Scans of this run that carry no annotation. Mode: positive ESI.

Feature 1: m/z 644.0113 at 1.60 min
269.9359[5]
375.0633[6]
393.9697[10]
519.9957[8]
538.0047[5]
562.0178[5]
601.9482[11]
602.0281[50]
603.0304[8]
622.0526[5]
639.9708[10]
640.9734[5]
641.0063[5]
644.0103[100]

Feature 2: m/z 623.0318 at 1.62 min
289.9434[8]
331.9541[12]
351.9604[9]
393.9706[25]
413.9771[15]
415.9721[15]
455.9868[22]
457.9824[7]
475.9932[24]
477.9898[42]
540.0063[100]
541.0085[12]
558.0174[36]
623.0323[99]

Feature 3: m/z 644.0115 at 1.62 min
244.9143[6]
311.9478[10]
330.0863[8]
455.9807[7]
497.9979[7]
518.0093[10]
522.0002[6]
562.0063[10]
582.0159[10]
602.0225[59]
603.0141[20]
637.9602[10]
638.9863[9]
644.0120[100]

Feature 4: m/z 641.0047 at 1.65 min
182.9867[6]
340.1794[8]
368.1906[5]
393.0588[5]
443.0775[5]
455.9752[7]
518.0421[5]
519.9964[5]
540.0036[8]
582.0081[7]
602.0238[100]
603.0035[11]
622.0215[6]
641.0056[20]

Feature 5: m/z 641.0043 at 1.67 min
188.0690[4]
335.0654[4]
422.0126[6]
477.9962[4]
539.9838[4]
540.0162[11]
562.0169[6]
572.8760[4]
581.9981[5]
602.0206[100]
603.0358[12]
619.9577[7]
622.0221[5]
641.0024[26]

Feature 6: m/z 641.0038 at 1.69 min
245.0476[5]
249.0854[5]
332.2319[5]
350.9350[5]
517.9918[6]
539.9017[5]
539.9993[19]
541.9902[6]
561.9906[6]
582.0079[7]
602.0259[100]
603.0200[19]
604.0490[5]
641.0030[11]

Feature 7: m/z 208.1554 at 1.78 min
100.1139[65]
101.1149[11]
116.0689[19]
117.0739[6]
130.0974[11]
158.0934[8]
170.1309[6]
172.1100[4]
175.1199[100]
176.1216[6]
185.0988[6]
186.1197[4]
191.0108[4]
201.0996[4]

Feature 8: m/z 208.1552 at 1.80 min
100.1132[96]
101.1148[11]
116.0675[25]
130.0955[14]
139.0569[5]
144.0642[6]
150.0938[6]
152.0824[6]
158.0952[13]
170.1271[10]
175.1196[100]
176.1315[6]
185.1002[6]
194.1211[6]

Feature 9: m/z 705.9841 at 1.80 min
303.0080[6]
402.8965[6]
403.0508[6]
413.9823[7]
562.0320[6]
582.0178[10]
602.0170[64]
604.0457[6]
622.0497[7]
644.0120[100]
645.0115[10]
685.9844[8]
704.0020[8]
705.9792[52]

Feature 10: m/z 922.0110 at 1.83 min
159.1227[5]
279.9888[6]
305.1342[9]
305.1711[5]
362.1674[7]
369.1311[5]
394.0601[6]
421.1675[5]
541.9737[6]
615.0365[6]
622.0354[8]
628.4153[8]
644.0159[12]
922.0149[100]

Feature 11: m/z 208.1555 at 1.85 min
100.1134[100]
112.0876[6]
116.0715[26]
128.0901[6]
130.0913[6]
150.0548[8]
158.0941[9]
160.0726[5]
169.1211[6]
175.1188[90]
176.1225[14]
181.0334[5]
185.1061[7]
186.9669[6]

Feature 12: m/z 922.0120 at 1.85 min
211.0542[6]
299.1022[8]
303.0290[6]
305.1501[8]
322.0547[6]
451.9748[6]
521.6696[6]
677.9734[6]
697.9961[6]
707.0176[6]
805.8853[5]
922.0122[100]

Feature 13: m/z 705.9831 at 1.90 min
213.0860[7]
296.1582[7]
300.0595[6]
457.9791[6]
459.1202[6]
518.0018[6]
582.0116[10]
602.0247[65]
603.0304[19]
622.0303[16]
644.0143[100]
644.9998[9]
685.9787[11]
705.9813[86]

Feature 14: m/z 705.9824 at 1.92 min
210.0933[7]
214.1194[6]
314.1629[6]
333.8143[7]
350.1884[7]
485.0434[7]
562.0117[8]
582.0073[7]
602.0312[38]
622.0250[8]
644.0125[100]
645.0206[10]
685.9799[10]
705.9866[51]

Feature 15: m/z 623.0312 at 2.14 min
289.9424[8]
331.9534[12]
351.9606[8]
393.9691[24]
413.9754[14]
415.9719[14]
455.9865[20]
457.9829[6]
475.9926[24]
477.9893[38]
540.0054[100]
541.0090[11]
558.0161[34]
623.0320[95]

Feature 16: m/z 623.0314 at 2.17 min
289.9424[6]
331.9525[12]
351.9592[9]
393.9696[24]
413.9765[18]
415.9722[14]
455.9862[21]
457.9832[7]
475.9937[26]
477.9887[39]
540.0058[100]
541.0095[13]
558.0161[33]
623.0318[93]

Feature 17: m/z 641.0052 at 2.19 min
140.0684[4]
162.0744[4]
228.0933[5]
245.1828[4]
291.0200[4]
314.9395[4]
431.1544[4]
540.0204[8]
583.0280[5]
602.0231[100]
603.0179[11]
618.1373[4]
619.9675[6]
640.9963[8]

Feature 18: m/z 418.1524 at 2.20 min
131.0865[13]
144.0705[11]
159.0875[13]
171.1220[13]
175.0792[11]
189.1260[22]
199.1102[18]
203.0726[38]
205.0508[11]
217.1212[23]
221.0827[100]
227.1051[13]
245.1148[21]
277.0919[11]

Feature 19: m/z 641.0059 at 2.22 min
185.1652[5]
191.0830[5]
213.1224[5]
258.1422[5]
337.2006[6]
369.1488[5]
438.0086[5]
517.9985[7]
540.0045[10]
582.0085[9]
602.0215[100]
603.0206[11]
623.0248[5]
640.9973[12]

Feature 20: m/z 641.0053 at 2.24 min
127.0429[5]
214.1338[5]
312.1214[5]
377.0247[5]
389.1568[6]
455.9935[6]
519.9816[5]
540.0071[8]
582.0001[5]
601.9545[5]
602.0259[100]
603.0242[13]
637.9760[8]
641.0125[16]

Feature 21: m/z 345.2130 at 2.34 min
109.0662[8]
127.0883[21]
132.1015[8]
141.1025[16]
142.0854[20]
164.0379[9]
166.0877[8]
169.0979[12]
184.0988[8]
186.1242[13]
187.1078[100]
188.1114[16]
201.1238[23]
215.1358[10]

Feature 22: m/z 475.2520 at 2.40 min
97.0513[5]
145.0632[5]
187.0830[6]
187.1086[6]
195.0926[5]
203.0724[6]
213.1246[8]
246.1078[6]
258.0425[6]
363.1976[5]
389.1793[6]
445.2375[35]
446.2474[5]
475.2544[100]

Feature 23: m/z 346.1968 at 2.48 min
141.1010[12]
142.0854[34]
142.1263[8]
143.0871[8]
166.0849[7]
169.0987[13]
170.0791[10]
187.1075[100]
188.0679[10]
188.1092[22]
201.1252[38]
212.0905[11]
215.0990[8]
229.1243[11]

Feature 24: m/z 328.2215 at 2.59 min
115.0375[13]
116.1056[25]
119.0499[49]
123.1188[40]
136.0775[82]
169.1328[65]
178.0495[16]
185.1647[36]
187.1518[23]
197.1356[15]
215.1441[27]
217.1545[19]
229.1548[100]
230.1580[18]

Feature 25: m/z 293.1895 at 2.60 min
99.0469[2]
102.0931[28]
103.0987[2]
110.0706[2]
123.1178[25]
128.1061[3]
145.0502[23]
146.0546[3]
147.0842[2]
162.0758[5]
193.1417[7]
202.1066[100]
203.1127[8]
228.1212[5]

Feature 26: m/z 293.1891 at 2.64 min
102.0934[41]
120.0857[4]
121.0996[3]
123.1203[15]
145.0498[21]
146.0571[5]
162.0760[6]
184.0976[4]
193.1400[9]
202.1068[100]
203.1115[12]
227.1202[4]
228.1231[6]
275.1678[5]

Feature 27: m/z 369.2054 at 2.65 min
113.0720[34]
114.0562[27]
131.0819[48]
136.0755[28]
191.0677[44]
201.0542[36]
218.1147[34]
219.0601[26]
236.0867[27]
244.0915[26]
247.1786[73]
334.2097[100]
359.1165[37]
367.1701[26]

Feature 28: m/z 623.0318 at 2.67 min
289.9429[7]
331.9526[13]
351.9590[8]
393.9692[22]
413.9763[14]
415.9713[14]
455.9867[18]
457.9835[6]
475.9940[24]
477.9900[37]
540.0066[100]
541.0092[11]
558.0176[31]
623.0322[98]

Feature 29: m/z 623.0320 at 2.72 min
289.9423[7]
331.9529[12]
351.9594[9]
393.9698[23]
413.9751[15]
415.9706[15]
455.9867[20]
457.9824[8]
475.9930[24]
477.9879[37]
540.0054[100]
541.0080[11]
558.0150[35]
623.0311[93]

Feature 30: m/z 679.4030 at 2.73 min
113.0594[27]
182.1177[17]
195.1115[11]
209.1278[9]
227.1376[22]
323.2045[11]
324.1910[11]
339.1935[16]
341.2158[16]
549.3373[24]
550.3273[16]
567.3451[23]
661.3853[8]
679.4014[100]

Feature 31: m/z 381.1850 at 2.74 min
120.0795[39]
166.0529[19]
187.1073[60]
188.1091[16]
192.0672[21]
217.0822[15]
218.0451[72]
220.0969[41]
228.1561[18]
236.0560[100]
334.2072[15]
354.1349[22]
372.1420[22]
381.1852[31]

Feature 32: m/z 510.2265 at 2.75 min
127.0334[14]
145.0438[7]
199.1133[6]
203.0688[10]
217.1230[7]
221.0812[31]
245.1181[16]
263.1245[10]
281.1392[5]
389.1519[13]
407.1638[21]
466.2361[100]
467.2399[28]
468.2367[9]

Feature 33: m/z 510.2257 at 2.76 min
111.0557[5]
127.0334[9]
203.0711[8]
217.1205[10]
221.0812[31]
245.1167[11]
263.1288[7]
281.1370[5]
293.1745[5]
389.1463[11]
407.1639[23]
466.2366[100]
467.2390[22]
468.2447[8]

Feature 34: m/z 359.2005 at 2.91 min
141.1014[6]
156.1021[8]
166.0601[9]
183.1135[14]
187.1068[7]
200.1380[8]
201.1237[100]
202.1256[8]
213.1249[8]
220.1033[7]
261.1332[7]
263.1367[9]
279.1400[6]
295.1387[13]

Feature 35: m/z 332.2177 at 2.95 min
102.0648[10]
120.0568[13]
120.0766[10]
123.1150[13]
128.1055[15]
144.0645[11]
158.0612[14]
164.0303[10]
173.1284[100]
174.1322[17]
192.0666[10]
213.0671[20]
219.1316[10]
238.0844[12]

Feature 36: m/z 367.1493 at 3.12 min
120.0817[10]
151.0387[5]
162.0537[3]
162.0930[4]
178.0478[9]
190.0490[14]
207.1122[13]
208.0602[100]
209.0634[11]
218.0417[15]
234.1104[4]
235.1169[4]
267.1667[3]
365.1885[2]

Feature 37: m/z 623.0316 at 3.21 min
289.9424[7]
331.9530[10]
351.9583[9]
393.9699[20]
413.9756[14]
415.9715[14]
455.9864[21]
457.9831[7]
475.9927[21]
477.9884[38]
540.0050[99]
541.0085[11]
558.0173[34]
623.0322[100]

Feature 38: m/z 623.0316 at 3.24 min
289.9415[7]
331.9534[10]
351.9599[9]
393.9695[20]
413.9766[14]
415.9731[13]
455.9869[21]
457.9837[5]
475.9922[23]
477.9883[37]
540.0060[100]
541.0068[10]
558.0166[32]
623.0317[95]

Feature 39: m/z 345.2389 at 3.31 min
114.1288[100]
115.1325[12]
120.0817[11]
142.0852[4]
173.1282[4]
175.1188[16]
185.1036[13]
219.1487[4]
233.1653[32]
234.1680[5]
239.1494[3]
261.1592[9]
271.1762[5]
288.2049[9]

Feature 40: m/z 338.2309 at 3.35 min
100.1135[100]
101.1166[6]
114.0943[9]
114.1290[5]
120.0817[42]
142.0855[10]
175.1190[48]
185.1025[21]
227.1771[5]
233.1650[50]
234.1678[10]
261.1597[9]
271.1752[10]
288.2036[25]

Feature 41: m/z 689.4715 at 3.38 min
114.1291[52]
175.1189[12]
185.1044[7]
261.1959[8]
288.2011[8]
289.1912[19]
290.1944[4]
293.1257[4]
357.2181[4]
402.2747[34]
403.2794[8]
515.3580[21]
516.3594[6]
689.4691[100]

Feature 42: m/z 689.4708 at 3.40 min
114.1287[52]
175.1189[13]
185.1018[6]
261.1958[8]
271.1801[4]
288.2024[7]
289.1900[19]
290.1918[4]
293.1250[6]
402.2749[32]
403.2776[10]
515.3602[24]
516.3605[5]
689.4719[100]

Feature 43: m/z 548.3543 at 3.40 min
114.1288[34]
119.0536[11]
120.0827[18]
136.0757[33]
165.0562[100]
166.0497[10]
175.1192[15]
187.1463[17]
233.1600[18]
250.1412[26]
263.1356[18]
293.1269[37]
494.0126[12]
548.3540[31]

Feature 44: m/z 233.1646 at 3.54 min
95.0510[6]
105.0689[16]
131.0846[5]
137.0206[5]
141.0580[6]
149.0236[8]
151.0390[13]
159.1194[5]
163.0366[7]
166.0536[9]
173.1358[5]
178.0499[100]
192.0656[67]
196.0808[5]

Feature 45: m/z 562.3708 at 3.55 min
114.1289[7]
175.1172[3]
178.0502[24]
179.0533[4]
185.1051[2]
192.0640[10]
233.1641[3]
234.1124[100]
235.1145[32]
236.1173[3]
280.1176[20]
281.1177[6]
388.2632[2]
562.3671[8]

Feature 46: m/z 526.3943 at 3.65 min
100.1139[4]
114.1288[8]
118.1247[6]
128.1416[3]
197.1582[3]
199.1819[22]
200.1836[3]
215.1745[100]
216.1807[17]
227.1757[17]
275.1680[3]
278.0996[3]
302.1452[4]
312.2286[3]

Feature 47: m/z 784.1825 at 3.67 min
185.0982[100]
186.1009[11]
200.1607[4]
220.0997[4]
243.0877[10]
261.1020[5]
281.1399[5]
555.0911[10]
681.1272[4]
740.1924[48]
741.1957[27]
742.1971[16]
743.2001[5]
784.1859[9]

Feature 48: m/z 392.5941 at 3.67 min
127.0296[9]
157.0817[10]
180.1014[8]
185.0981[100]
186.1000[17]
201.1280[13]
205.1280[15]
209.1133[66]
221.0746[15]
229.0574[8]
250.1072[13]
258.0508[15]
277.1515[32]
300.0586[17]

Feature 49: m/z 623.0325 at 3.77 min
289.9411[7]
331.9528[13]
351.9592[8]
393.9705[23]
413.9763[16]
415.9715[15]
455.9857[19]
457.9844[7]
475.9938[24]
477.9886[36]
540.0057[100]
541.0076[12]
558.0167[35]
623.0330[90]

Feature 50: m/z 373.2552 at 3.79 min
118.0663[10]
120.0793[9]
125.9892[8]
145.0519[10]
146.0927[10]
152.0764[11]
159.1164[9]
160.0822[11]
187.0955[9]
202.1072[16]
217.0837[10]
291.1386[10]
319.1557[9]
373.2528[100]

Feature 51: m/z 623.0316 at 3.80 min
289.9435[7]
331.9526[12]
351.9594[7]
393.9702[21]
413.9757[16]
415.9719[15]
455.9864[17]
457.9819[7]
475.9916[22]
477.9890[39]
540.0050[100]
541.0085[13]
558.0177[33]
623.0316[95]

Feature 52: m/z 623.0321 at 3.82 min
289.9435[8]
331.9523[12]
351.9597[8]
393.9702[22]
413.9761[15]
415.9711[15]
455.9868[21]
457.9817[6]
475.9931[24]
477.9886[39]
540.0065[100]
541.0093[12]
558.0167[32]
623.0325[99]

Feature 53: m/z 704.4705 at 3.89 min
114.1285[91]
224.1645[18]
261.1924[29]
289.1895[66]
290.1949[12]
303.1966[11]
374.2805[9]
402.2733[100]
403.2784[21]
529.3729[82]
530.3697[29]
531.3807[10]
644.0082[8]
704.4763[8]

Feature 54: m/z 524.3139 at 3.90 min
127.0329[20]
139.0434[5]
173.1066[5]
185.0973[100]
186.1051[41]
187.1099[5]
217.1163[6]
221.0825[5]
230.0937[28]
231.0997[7]
293.1692[5]
403.2366[6]
480.3199[7]
522.3594[9]

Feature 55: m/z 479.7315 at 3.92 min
110.0723[20]
114.0901[23]
130.0596[9]
159.1138[100]
160.1165[10]
188.0706[25]
198.1832[10]
304.1358[25]
305.1437[12]
332.1381[26]
342.1579[13]
344.1405[8]
431.2114[11]
477.2946[13]

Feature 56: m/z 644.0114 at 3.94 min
114.1302[27]
115.1298[11]
187.1396[12]
213.1211[11]
289.1938[13]
303.1191[12]
335.1441[100]
389.2058[11]
391.1990[13]
402.2719[14]
403.2822[19]
515.3699[11]
602.0287[16]
644.0128[52]

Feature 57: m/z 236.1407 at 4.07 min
95.0867[5]
119.0893[2]
123.1172[4]
124.1168[5]
135.1159[2]
136.0529[37]
137.0575[4]
138.0493[14]
142.1226[100]
143.1263[8]
145.1001[3]
156.0953[2]
167.0304[3]
236.1414[8]

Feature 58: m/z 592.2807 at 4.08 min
100.1135[15]
114.1288[100]
115.1312[19]
175.1197[8]
231.0137[4]
233.1639[5]
261.1604[4]
279.1935[5]
289.1875[3]
388.2599[19]
402.2681[5]
562.3719[32]
563.3746[10]
592.2793[4]

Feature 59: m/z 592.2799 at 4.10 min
100.1145[9]
114.1292[100]
115.1299[8]
175.1179[5]
222.0777[4]
231.0172[5]
233.1610[5]
253.1613[4]
289.1852[4]
302.2205[5]
388.2634[12]
402.2818[7]
562.3769[19]
563.3774[9]

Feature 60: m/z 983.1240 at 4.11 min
205.0221[2]
217.0730[2]
231.0111[2]
244.1272[2]
313.0756[4]
359.1738[2]
361.1152[2]
411.1231[3]
499.3021[4]
503.0555[100]
504.0584[24]
505.0561[14]
505.2157[2]
506.0578[2]

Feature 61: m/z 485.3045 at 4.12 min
114.1281[100]
115.1320[8]
120.0832[7]
175.1199[9]
221.0790[23]
222.0924[5]
233.0135[10]
233.1662[9]
261.1569[5]
288.2031[5]
289.1880[9]
334.1359[5]
374.2412[16]
380.1492[16]

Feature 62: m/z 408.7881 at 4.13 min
100.1136[28]
114.1287[100]
115.1336[7]
120.0822[17]
156.0969[7]
233.1643[24]
261.1546[9]
271.1771[6]
288.1993[10]
298.1863[10]
302.2156[13]
388.2619[29]
389.2672[9]
407.2096[9]

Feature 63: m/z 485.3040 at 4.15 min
114.1290[100]
137.0623[11]
175.1179[16]
203.0735[11]
203.1101[12]
213.1210[14]
221.0799[23]
233.0092[10]
245.1249[11]
275.1625[11]
281.1593[13]
288.1962[12]
324.1683[25]
380.1491[25]

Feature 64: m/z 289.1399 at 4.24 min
102.0948[6]
123.1194[5]
145.0490[12]
146.0585[4]
159.0687[21]
160.0691[7]
162.0567[4]
172.0800[9]
173.0824[5]
185.0827[4]
202.1064[14]
270.1843[100]
271.1867[32]
272.1980[4]

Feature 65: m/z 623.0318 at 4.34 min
289.9426[7]
331.9535[9]
351.9600[6]
393.9695[19]
413.9752[12]
415.9721[13]
455.9857[18]
457.9829[5]
475.9920[19]
477.9893[35]
540.0056[94]
541.0100[11]
558.0159[31]
623.0318[100]

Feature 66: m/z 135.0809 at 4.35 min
103.0475[6]
105.0357[5]
107.0509[100]
108.0554[15]
115.0564[4]
119.0409[4]
120.0403[5]
120.0565[13]

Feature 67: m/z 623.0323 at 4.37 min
289.9420[6]
331.9545[9]
351.9607[7]
393.9705[18]
413.9763[12]
415.9721[12]
455.9864[17]
457.9819[5]
475.9937[19]
477.9892[35]
540.0055[93]
541.0078[10]
558.0167[31]
623.0317[100]

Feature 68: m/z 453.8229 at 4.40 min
144.1015[28]
171.1500[15]
183.1504[70]
185.1640[34]
197.1302[15]
199.1453[40]
201.1601[36]
211.1447[100]
212.1458[27]
213.1617[17]
215.1746[85]
324.2264[87]
337.2571[15]
409.2827[28]

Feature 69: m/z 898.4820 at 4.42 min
270.1635[24]
298.1553[61]
302.1495[94]
303.1557[16]
411.2360[89]
412.2385[23]
415.2338[27]
441.1928[23]
486.2133[20]
712.3801[100]
713.3867[34]
714.3826[19]
757.3917[18]
898.4814[30]

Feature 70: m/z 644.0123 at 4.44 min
114.1288[100]
186.1190[10]
187.1476[8]
211.1415[9]
231.1536[8]
261.1962[25]
270.1653[13]
289.1903[47]
290.2010[9]
402.2698[45]
403.2736[7]
515.3586[26]
602.0302[26]
644.0095[19]

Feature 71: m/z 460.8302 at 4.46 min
118.1248[11]
183.1484[56]
185.1647[35]
201.1602[8]
211.1435[100]
212.1472[12]
213.1589[28]
215.1755[93]
216.1781[8]
298.2138[10]
324.2281[89]
325.2318[12]
409.2798[21]
410.2843[9]

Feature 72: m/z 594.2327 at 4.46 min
159.0828[7]
189.1307[7]
199.1131[9]
203.0694[29]
217.1206[14]
221.0813[87]
222.0831[13]
227.1033[9]
245.1162[44]
246.1225[6]
263.1246[16]
268.0963[100]
269.1015[17]
281.1369[8]

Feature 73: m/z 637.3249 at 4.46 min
116.0706[3]
229.1536[4]
246.1138[2]
268.0963[100]
269.1000[22]
270.1000[2]
296.0910[69]
297.0939[18]
381.1906[2]
409.1743[6]
410.1752[2]
522.2612[2]
602.0236[3]
622.0424[2]

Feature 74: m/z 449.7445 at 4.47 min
157.0766[54]
159.0946[38]
159.1134[97]
183.1459[45]
188.0711[38]
211.1458[67]
215.1759[31]
270.1609[100]
271.1647[37]
298.1570[55]
302.1496[36]
324.2259[32]
411.2380[30]
441.1973[21]

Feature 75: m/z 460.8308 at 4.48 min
118.1235[13]
183.1499[66]
184.1521[9]
185.1638[42]
211.1445[100]
212.1479[11]
213.1595[44]
215.1747[94]
216.1797[8]
298.2095[14]
324.2278[75]
325.2299[11]
409.2757[21]
410.2833[6]

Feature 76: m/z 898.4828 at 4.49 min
270.1581[49]
277.1748[17]
298.1540[48]
302.1457[91]
411.2387[85]
412.2372[19]
415.2278[19]
441.1912[18]
486.2164[22]
712.3813[100]
713.3928[39]
757.3931[17]
785.3911[14]
898.4882[39]

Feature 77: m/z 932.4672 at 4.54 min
157.0745[12]
302.1477[100]
304.1462[33]
332.1383[87]
333.1447[15]
441.1914[15]
445.2220[100]
446.2243[19]
478.2372[22]
486.2074[14]
746.3658[100]
747.3625[43]
904.4721[21]
932.4656[19]

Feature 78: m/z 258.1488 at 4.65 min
146.0606[19]
158.0591[21]
159.0691[73]
162.0547[25]
170.1012[18]
172.0750[33]
174.0525[15]
176.0682[18]
184.0771[54]
185.0832[23]
198.0926[90]
212.1081[23]
256.1691[24]
258.1500[100]

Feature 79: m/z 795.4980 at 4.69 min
101.0725[8]
114.1297[6]
142.0872[9]
229.1517[10]
242.1464[8]
270.1429[100]
271.1426[14]
341.2213[6]
383.2305[66]
384.2305[22]
482.2987[47]
483.2976[15]
567.3462[19]
568.3465[12]

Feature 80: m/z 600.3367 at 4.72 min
219.1446[5]
244.1663[4]
258.0492[11]
273.1179[4]
289.1953[4]
300.0618[16]
302.0873[6]
347.2165[5]
367.1467[4]
449.1710[4]
557.1039[26]
558.1206[6]
572.3409[7]
600.3359[100]

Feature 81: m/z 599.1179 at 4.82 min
201.1576[5]
258.0525[32]
284.1667[5]
300.0601[78]
301.0666[9]
302.0696[4]
515.1003[12]
516.0924[5]
556.1027[6]
557.0405[3]
557.1100[49]
558.1099[17]
559.1169[5]
599.1173[100]

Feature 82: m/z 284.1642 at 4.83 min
132.0462[16]
158.0597[47]
159.0684[100]
160.0751[27]
172.0758[58]
173.0817[26]
174.0545[22]
175.0602[82]
176.0693[67]
184.0747[54]
196.0743[17]
198.0910[38]
202.0907[18]
243.0506[35]

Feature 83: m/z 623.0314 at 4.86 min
289.9412[7]
331.9537[13]
351.9592[10]
393.9701[24]
413.9758[16]
415.9712[15]
455.9860[21]
457.9808[8]
475.9930[23]
477.9886[43]
540.0057[100]
541.0078[13]
558.0153[34]
623.0320[94]

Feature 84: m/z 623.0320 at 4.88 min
289.9417[7]
331.9530[11]
351.9581[8]
393.9695[23]
413.9767[14]
415.9705[14]
455.9858[19]
457.9837[7]
475.9931[22]
477.9895[37]
540.0055[100]
541.0068[11]
558.0161[32]
623.0322[91]

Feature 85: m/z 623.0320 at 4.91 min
289.9433[7]
331.9532[11]
351.9595[10]
393.9700[24]
413.9764[17]
415.9721[15]
455.9876[20]
457.9832[7]
475.9929[25]
477.9886[38]
540.0061[100]
541.0090[11]
558.0181[33]
623.0320[90]

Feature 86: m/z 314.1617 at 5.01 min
125.0724[17]
146.0601[36]
148.0768[11]
160.0768[26]
176.0715[9]
189.0779[17]
189.1059[13]
201.1010[9]
203.0803[16]
204.0823[10]
217.0957[100]
218.1047[46]
245.0903[17]
246.1016[15]

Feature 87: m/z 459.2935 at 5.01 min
159.1161[4]
189.0836[7]
199.1056[5]
210.1149[10]
215.1443[7]
218.0595[4]
219.1708[7]
266.1724[9]
275.1087[97]
276.1149[6]
362.2668[19]
401.2835[9]
441.2836[5]
459.2897[100]

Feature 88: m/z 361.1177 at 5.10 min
121.1040[7]
127.0774[8]
150.0942[8]
171.1155[8]
186.9636[7]
202.1042[9]
208.1258[7]
215.1064[9]
243.0626[10]
322.2261[7]
335.1918[7]
343.1054[100]
344.1181[20]
345.1000[17]

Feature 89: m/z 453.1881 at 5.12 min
119.0839[7]
137.1342[7]
140.0703[7]
165.1233[6]
189.0432[5]
199.1682[5]
215.1435[10]
231.0864[5]
234.1122[8]
252.0784[5]
303.1313[5]
319.1085[7]
337.0543[5]
453.1855[100]

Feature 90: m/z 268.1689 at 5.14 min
145.0532[7]
159.0694[30]
172.0752[8]
177.0430[7]
183.0684[72]
184.0751[41]
185.0791[10]
196.0751[27]
197.0821[24]
198.0907[12]
210.0910[82]
211.0972[48]
212.1052[10]
268.1693[100]

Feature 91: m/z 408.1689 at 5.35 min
121.0288[26]
149.0599[100]
150.0636[12]
167.0708[8]
195.1000[4]
217.0826[10]
241.0376[6]
259.0479[45]
269.0669[5]
279.0908[4]
287.0798[20]
297.0997[9]
315.1097[44]
316.1136[5]

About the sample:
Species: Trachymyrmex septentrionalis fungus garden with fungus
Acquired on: maXis
Material: fungus garden
Extract: dichloromethane-methanol 2:1
Strain: JKS1884
Method: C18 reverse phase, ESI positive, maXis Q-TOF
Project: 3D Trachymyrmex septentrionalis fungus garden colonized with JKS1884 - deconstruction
